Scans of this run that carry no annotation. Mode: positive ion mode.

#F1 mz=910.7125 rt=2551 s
Big peaks [> 25 %]:
283.045, 627.576, 649.700, 650.674, 651.633
Mid-size peaks [5–25 %]:
468.361, 628.429, 629.872, 648.870, 892.888

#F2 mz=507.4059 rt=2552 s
Big peaks [> 25 %]:
489.285, 490.327
Mid-size peaks [5–25 %]:
313.369, 426.385, 447.444, 448.388, 449.044, 460.355, 480.085, 498.374

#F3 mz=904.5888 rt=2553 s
Big peaks [> 25 %]:
184.073, 286.990
Mid-size peaks [5–25 %]:
268.977, 281.306, 336.709, 404.397, 463.222, 490.014, 735.801, 819.512

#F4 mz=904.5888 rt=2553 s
Big peaks [> 25 %]:
286.941, 724.677, 817.508, 819.630, 886.757
Mid-size peaks [5–25 %]:
722.730, 806.659, 847.087, 887.612, 898.541

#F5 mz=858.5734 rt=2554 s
Big peaks [> 25 %]:
183.991, 283.025, 598.576, 673.631, 799.557, 840.662, 858.585
Mid-size peaks [5–25 %]:
503.048, 576.545, 841.566

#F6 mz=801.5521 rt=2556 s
Big peaks [> 25 %]:
184.129, 473.006, 703.516, 742.676, 783.559, 784.717
Mid-size peaks [5–25 %]:
489.285, 682.511, 743.553, 765.662

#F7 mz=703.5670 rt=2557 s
Big peaks [> 25 %]:
184.059, 685.632
Mid-size peaks [5–25 %]:
185.028, 186.120, 644.491, 686.665
Small peaks [≤ 5 %]:
439.255, 484.434, 485.213, 646.502

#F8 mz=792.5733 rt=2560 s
Big peaks [> 25 %]:
184.063, 509.252, 733.667
Mid-size peaks [5–25 %]:
437.305, 545.583, 609.573, 651.948, 774.643, 775.962, 783.533

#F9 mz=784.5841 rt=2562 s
Big peaks [> 25 %]:
184.058, 725.503
Mid-size peaks [5–25 %]:
437.401, 564.466, 566.387, 643.646, 686.356, 741.484, 766.823, 769.517

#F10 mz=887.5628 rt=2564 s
Big peaks [> 25 %]:
623.443, 627.742, 645.561, 743.492, 768.797, 802.659, 811.495, 819.487, 869.146, 869.938

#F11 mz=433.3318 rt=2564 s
Big peaks [> 25 %]:
98.984, 210.950
Mid-size peaks [5–25 %]:
208.953, 320.919
Small peaks [≤ 5 %]:
149.023, 212.947, 322.916

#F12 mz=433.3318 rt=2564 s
Big peaks [> 25 %]:
306.233, 313.316, 320.966, 323.019, 345.092, 377.114, 401.311, 417.246
Mid-size peaks [5–25 %]:
289.165, 415.327

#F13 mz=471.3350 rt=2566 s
Big peaks [> 25 %]:
471.335
Mid-size peaks [5–25 %]:
329.172, 330.175, 331.178
Small peaks [≤ 5 %]:
106.926, 171.005, 172.010, 381.769

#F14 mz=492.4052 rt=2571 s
Big peaks [> 25 %]:
150.101, 312.293, 404.185, 445.206, 457.465
Mid-size peaks [5–25 %]:
447.944

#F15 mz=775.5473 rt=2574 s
Big peaks [> 25 %]:
775.543
Mid-size peaks [5–25 %]:
385.354, 503.511, 651.628, 695.744, 715.443, 732.738, 742.222, 757.462, 758.137

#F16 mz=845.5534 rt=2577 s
Big peaks [> 25 %]:
505.365, 507.330, 563.611, 585.681, 673.778, 725.613, 757.771, 785.727, 786.613, 827.561

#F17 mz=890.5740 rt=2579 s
Big peaks [> 25 %]:
286.990
Mid-size peaks [5–25 %]:
184.073, 287.994, 803.553
Small peaks [≤ 5 %]:
189.820, 217.820, 304.998, 366.684, 809.425

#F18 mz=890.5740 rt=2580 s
Big peaks [> 25 %]:
286.901, 287.991, 890.571
Mid-size peaks [5–25 %]:
511.215, 626.746, 745.661, 803.576, 831.731, 871.609, 872.688

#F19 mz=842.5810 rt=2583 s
Big peaks [> 25 %]:
184.024, 262.270, 518.512, 622.561, 768.599, 782.956, 783.737, 824.760, 825.708
Mid-size peaks [5–25 %]:
662.473

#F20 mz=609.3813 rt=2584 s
Big peaks [> 25 %]:
104.107, 184.073
Mid-size peaks [5–25 %]:
105.110, 185.077, 591.452
Small peaks [≤ 5 %]:
258.108

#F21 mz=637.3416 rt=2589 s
Big peaks [> 25 %]:
367.203, 368.206, 431.174, 432.178
Mid-size peaks [5–25 %]:
184.073, 311.140, 312.144, 375.112, 376.115, 582.242

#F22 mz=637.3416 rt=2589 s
Big peaks [> 25 %]:
375.126, 376.183, 431.172, 432.184, 582.210
Mid-size peaks [5–25 %]:
367.337, 368.201, 418.169, 433.214, 514.600

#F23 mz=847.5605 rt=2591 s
Big peaks [> 25 %]:
459.275, 509.355, 829.597
Mid-size peaks [5–25 %]:
221.925, 339.311, 587.567, 648.631, 746.343, 749.668, 788.662

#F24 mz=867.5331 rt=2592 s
Big peaks [> 25 %]:
282.966, 585.523, 607.538
Mid-size peaks [5–25 %]:
625.547
Small peaks [≤ 5 %]:
586.200

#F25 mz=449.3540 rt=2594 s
Big peaks [> 25 %]:
141.111, 142.068, 289.131, 290.175, 291.113
Mid-size peaks [5–25 %]:
85.117, 143.163, 307.228, 308.229, 309.165

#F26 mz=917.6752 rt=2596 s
Big peaks [> 25 %]:
286.883, 469.326, 470.340, 471.371
Mid-size peaks [5–25 %]:
635.615, 657.649, 899.457, 917.686
Small peaks [≤ 5 %]:
857.465, 900.489

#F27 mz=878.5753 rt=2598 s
Big peaks [> 25 %]:
819.520, 820.658, 860.768, 861.747
Mid-size peaks [5–25 %]:
184.059, 591.645, 672.167, 695.876, 757.295, 859.749

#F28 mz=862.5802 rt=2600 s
Big peaks [> 25 %]:
237.960, 300.253, 558.418, 699.363, 700.575, 761.623, 775.539, 790.628, 803.599, 844.769

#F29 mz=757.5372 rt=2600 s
Big peaks [> 25 %]:
184.073, 339.289
Mid-size peaks [5–25 %]:
155.011, 185.077, 186.078, 299.062
Small peaks [≤ 5 %]:
149.045, 195.003, 265.252, 281.052

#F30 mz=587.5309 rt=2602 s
Big peaks [> 25 %]:
203.195, 269.237, 270.229, 271.222, 282.242, 288.205, 569.469
Mid-size peaks [5–25 %]:
131.147, 204.192, 281.274

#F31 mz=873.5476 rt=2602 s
Big peaks [> 25 %]:
184.073
Mid-size peaks [5–25 %]:
143.917, 185.077, 217.900, 228.253, 283.019, 283.991, 287.241, 327.287, 591.524

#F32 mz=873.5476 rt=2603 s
Big peaks [> 25 %]:
613.606, 855.795
Mid-size peaks [5–25 %]:
283.038, 506.340, 611.703, 688.547, 786.404, 813.524, 814.665, 815.819

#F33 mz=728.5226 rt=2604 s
Big peaks [> 25 %]:
184.057, 669.781
Mid-size peaks [5–25 %]:
185.068, 469.490, 559.536, 591.395, 625.115, 631.738, 670.576, 687.494

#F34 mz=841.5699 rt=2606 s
Big peaks [> 25 %]:
656.598, 767.495, 823.501
Mid-size peaks [5–25 %]:
184.007, 545.424, 577.356, 658.468, 781.493, 782.383, 824.532

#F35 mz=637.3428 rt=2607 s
Big peaks [> 25 %]:
431.174, 637.341
Mid-size peaks [5–25 %]:
184.073, 281.129, 311.140, 337.192, 367.203, 375.112, 581.240
Small peaks [≤ 5 %]:
385.214

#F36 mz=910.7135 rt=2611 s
Big peaks [> 25 %]:
283.019
Mid-size peaks [5–25 %]:
184.073, 284.022, 628.538, 650.461, 650.506
Small peaks [≤ 5 %]:
265.013, 627.527

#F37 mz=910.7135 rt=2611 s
Big peaks [> 25 %]:
283.013, 650.539
Mid-size peaks [5–25 %]:
284.032, 627.513, 628.620, 649.570, 651.515, 668.651
Small peaks [≤ 5 %]:
892.682

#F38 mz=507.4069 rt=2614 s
Big peaks [> 25 %]:
489.483
Mid-size peaks [5–25 %]:
224.948, 310.362, 313.337, 379.353, 447.378, 465.688, 480.410, 487.147, 490.562

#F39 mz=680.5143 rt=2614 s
Big peaks [> 25 %]:
184.073, 185.077
Mid-size peaks [5–25 %]:
186.078
Small peaks [≤ 5 %]:
125.000

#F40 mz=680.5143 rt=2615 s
Big peaks [> 25 %]:
184.102, 185.025, 607.520, 638.469
Mid-size peaks [5–25 %]:
186.132, 335.122, 469.522, 500.758, 536.528, 663.552

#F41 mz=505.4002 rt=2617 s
Big peaks [> 25 %]:
429.182, 459.345, 487.404, 488.395
Mid-size peaks [5–25 %]:
315.198, 377.356, 445.227, 449.433, 461.516, 469.493

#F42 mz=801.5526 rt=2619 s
Big peaks [> 25 %]:
184.141, 403.201, 462.283, 641.547, 741.683, 742.593, 783.654
Mid-size peaks [5–25 %]:
539.595, 703.638, 722.354

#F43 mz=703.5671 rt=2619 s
Big peaks [> 25 %]:
184.043
Mid-size peaks [5–25 %]:
265.309, 283.326, 542.512, 606.906, 640.198, 685.426
Small peaks [≤ 5 %]:
503.596, 519.126, 645.467

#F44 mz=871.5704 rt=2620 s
Big peaks [> 25 %]:
184.073, 283.019
Mid-size peaks [5–25 %]:
313.252, 589.516, 611.543
Small peaks [≤ 5 %]:
185.078, 261.037, 343.262, 367.319, 369.274

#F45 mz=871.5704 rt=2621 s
Big peaks [> 25 %]:
283.067, 611.585
Mid-size peaks [5–25 %]:
487.443, 505.307, 589.614, 853.648
Small peaks [≤ 5 %]:
369.391, 629.631, 784.354, 855.002

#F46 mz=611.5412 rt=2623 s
Big peaks [> 25 %]:
269.239, 611.541
Mid-size peaks [5–25 %]:
151.094, 203.173, 213.194, 225.245, 289.211, 307.338, 355.135, 356.109

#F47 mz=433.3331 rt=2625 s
Big peaks [> 25 %]:
98.984, 208.953, 210.950
Mid-size peaks [5–25 %]:
320.919
Small peaks [≤ 5 %]:
212.947, 322.916

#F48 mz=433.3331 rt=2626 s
Big peaks [> 25 %]:
320.902, 322.967
Mid-size peaks [5–25 %]:
210.980, 289.241, 321.988, 323.969, 415.332
Small peaks [≤ 5 %]:
208.939, 275.166, 318.865

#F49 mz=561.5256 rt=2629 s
Big peaks [> 25 %]:
225.254, 281.239, 307.270, 543.340, 544.383
Mid-size peaks [5–25 %]:
149.154, 321.286, 487.368, 501.523, 552.965

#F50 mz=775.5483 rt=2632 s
Big peaks [> 25 %]:
184.057, 757.699
Mid-size peaks [5–25 %]:
184.971, 339.283, 380.343, 677.884, 716.665, 732.025, 747.042, 758.516

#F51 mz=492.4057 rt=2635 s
Big peaks [> 25 %]:
264.136, 282.339, 477.139, 483.044
Mid-size peaks [5–25 %]:
197.192, 241.021, 248.163, 268.323, 432.444, 456.386

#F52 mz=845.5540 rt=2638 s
Big peaks [> 25 %]:
264.203, 461.457, 502.983, 503.746, 520.531, 521.741, 563.601, 585.581, 786.591, 827.739

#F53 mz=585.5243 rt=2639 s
Big peaks [> 25 %]:
203.111, 269.192, 281.187
Mid-size peaks [5–25 %]:
185.152, 187.078, 225.186, 271.305, 287.245, 353.320, 567.554

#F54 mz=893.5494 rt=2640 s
Big peaks [> 25 %]:
282.946, 611.533, 633.554
Mid-size peaks [5–25 %]:
651.619
Small peaks [≤ 5 %]:
612.135

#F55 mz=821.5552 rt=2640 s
Big peaks [> 25 %]:
184.073
Mid-size peaks [5–25 %]:
120.966, 185.075, 195.003, 327.177, 464.222, 482.232, 483.239, 576.346, 723.524

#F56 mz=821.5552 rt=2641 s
Big peaks [> 25 %]:
463.238, 464.387, 465.410, 483.184, 701.551, 723.594, 734.792, 761.562, 762.714, 803.533

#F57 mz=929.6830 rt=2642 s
Big peaks [> 25 %]:
469.387, 483.357
Mid-size peaks [5–25 %]:
287.084, 665.518, 687.678, 844.806, 870.958, 885.756, 911.677
Small peaks [≤ 5 %]:
809.556

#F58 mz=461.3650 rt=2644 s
Big peaks [> 25 %]:
85.099, 141.065, 155.013, 289.072, 303.104, 307.154, 321.159
Mid-size peaks [5–25 %]:
99.112, 149.021, 167.102

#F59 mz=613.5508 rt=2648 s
Big peaks [> 25 %]:
160.096, 172.047, 203.145, 270.195, 271.293, 287.339, 308.336, 325.153, 327.397, 557.245

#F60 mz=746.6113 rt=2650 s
Big peaks [> 25 %]:
184.032, 623.565
Mid-size peaks [5–25 %]:
323.245, 462.198, 688.387, 691.542, 703.734, 728.353, 729.836, 737.048

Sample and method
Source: Homo sapiens
MS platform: LTQ Orbitrap Velos
Preparation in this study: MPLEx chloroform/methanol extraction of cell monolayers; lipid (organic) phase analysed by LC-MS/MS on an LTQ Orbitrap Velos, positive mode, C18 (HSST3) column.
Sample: material: cultured lung cells, lipid extract; method: lipidomics LC-MS/MS, positive mode, C18 column, LTQ Orbitrap Velos; strain: Calu-3; treatment: mock infection; time: 7 h; extract: MPLEx chloroform/methanol, organic phase (lipids)
Data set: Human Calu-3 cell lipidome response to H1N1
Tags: omics, lipidomics, H7N9
Accession: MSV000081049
